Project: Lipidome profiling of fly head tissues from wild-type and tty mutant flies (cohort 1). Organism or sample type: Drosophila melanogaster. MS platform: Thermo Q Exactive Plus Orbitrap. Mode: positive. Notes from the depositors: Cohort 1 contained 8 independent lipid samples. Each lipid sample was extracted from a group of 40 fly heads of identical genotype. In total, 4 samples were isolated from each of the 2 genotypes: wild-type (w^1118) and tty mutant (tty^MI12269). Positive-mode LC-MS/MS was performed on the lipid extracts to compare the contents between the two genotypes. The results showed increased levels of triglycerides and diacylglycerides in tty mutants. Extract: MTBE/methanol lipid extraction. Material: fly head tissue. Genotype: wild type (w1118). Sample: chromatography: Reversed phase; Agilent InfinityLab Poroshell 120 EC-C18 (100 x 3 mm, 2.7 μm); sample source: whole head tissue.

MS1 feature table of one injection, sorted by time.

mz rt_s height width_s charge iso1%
678.442 489 5.7e5 13 1 37
445.278 489 2.4e5 20 1 15
680.425 489 9.7e4 14 1 45
374.196 490 1.2e5 20 1 23
329.153 490 5.3e5 12 1 25
634.416 491 7.2e5 12 1 34
571.288 491 3.2e5 20 - -
592.372 491 1.9e5 13 - -
372.241 491 1.9e5 16 - -
636.399 491 1.4e5 13 - -
337.180 491 1.1e5 12 - -
377.197 491 1.1e5 14 - -
319.169 491 8.3e4 11 - -
549.350 491 7.5e4 14 - -
466.293 491 7.2e4 18 - -
600.468 491 6.7e4 13 - -
416.243 491 2.4e5 21 - -
553.277 491 2.3e5 17 - -
512.416 491 2.1e5 13 - -
318.300 491 9.5e4 18 - -
351.176 491 7.9e4 11 - -
329.316 492 3.3e5 11 1 21
355.215 492 1.9e5 14 1 18
371.198 492 8.9e4 13 1 23
385.275 492 7.1e4 10 2 38
556.442 492 1.2e5 16 1 33
572.291 492 8.6e4 20 - -
593.376 492 6.2e4 12 - -
469.393 493 8.0e4 12 - -
554.281 493 7.0e4 17 - -
590.390 494 5.9e5 12 - -
350.173 494 4.1e5 12 - -
380.337 494 3.3e5 15 - -
424.363 494 2.9e5 15 1 27
548.346 494 2.3e5 13 - -
421.223 494 1.6e5 12 1 19
363.310 494 1.1e5 15 1 27
465.249 494 1.1e5 13 - -
337.314 494 8.1e4 15 - -
424.246 494 7.8e4 27 - -
416.267 495 5.3e5 14 1 19
504.320 495 4.9e5 15 1 25
468.389 495 3.1e5 15 - -
352.170 495 1.4e5 12 - -
593.270 495 9.6e4 20 1 27
460.294 496 7.1e5 15 1 21
336.311 496 4.2e5 16 - -
330.210 496 1.9e5 16 - -
542.249 496 1.3e5 17 - -
357.147 496 1.1e5 17 - -
366.275 496 1.1e5 11 1 27
410.326 496 1.0e5 11 - -
381.340 496 7.6e4 13 - -
443.205 496 7.4e4 15 - -
591.393 496 1.9e5 12 1 21
496.267 496 1.7e5 19 - -
335.165 496 1.3e5 19 - -
319.284 498 2.1e5 15 - -
440.268 498 8.2e4 13 - -
303.253 498 7.2e4 11 - -
325.235 499 1.3e5 11 1 25
339.172 499 6.0e4 12 - -
546.364 499 4.7e5 12 1 33
666.469 499 1.1e5 13 - -
528.410 499 8.4e4 14 - -
352.306 500 4.6e5 33 - -
301.177 500 1.6e5 16 - -
892.541 500 5.8e4 13 - -
422.326 500 5.1e5 12 1 27
378.357 500 1.3e5 17 - -
502.337 501 3.4e5 12 1 28
483.271 501 2.4e5 15 - -
630.192 501 6.5e4 15 1 51
341.094 501 5.8e4 12 - -
848.515 502 7.5e4 7 - -
485.388 502 6.3e4 4 - -
343.169 503 7.7e4 8 - -
507.293 503 6.3e4 10 - -
458.311 503 2.0e5 13 1 32
465.261 503 1.6e5 12 1 33
339.250 503 1.2e5 9 - -
317.268 503 6.5e4 8 - -
315.195 504 1.1e5 15 1 28
319.224 504 6.8e4 6 - -
326.378 504 2.4e5 13 1 33
421.232 504 9.4e4 14 - -
726.354 504 8.6e4 10 - -
484.275 504 7.5e4 11 - -
492.308 504 6.9e4 11 - -
511.224 505 3.1e5 12 - -
440.358 505 2.1e5 12 - -
484.384 505 1.4e5 10 - -
544.359 505 1.2e5 7 1 41
408.249 505 1.1e5 11 - -
474.281 505 4.6e5 12 - -
619.285 505 3.5e5 18 - -
313.234 505 1.6e5 15 - -
302.269 505 1.6e5 17 - -
505.253 505 6.4e4 10 - -
533.206 505 5.8e4 9 - -
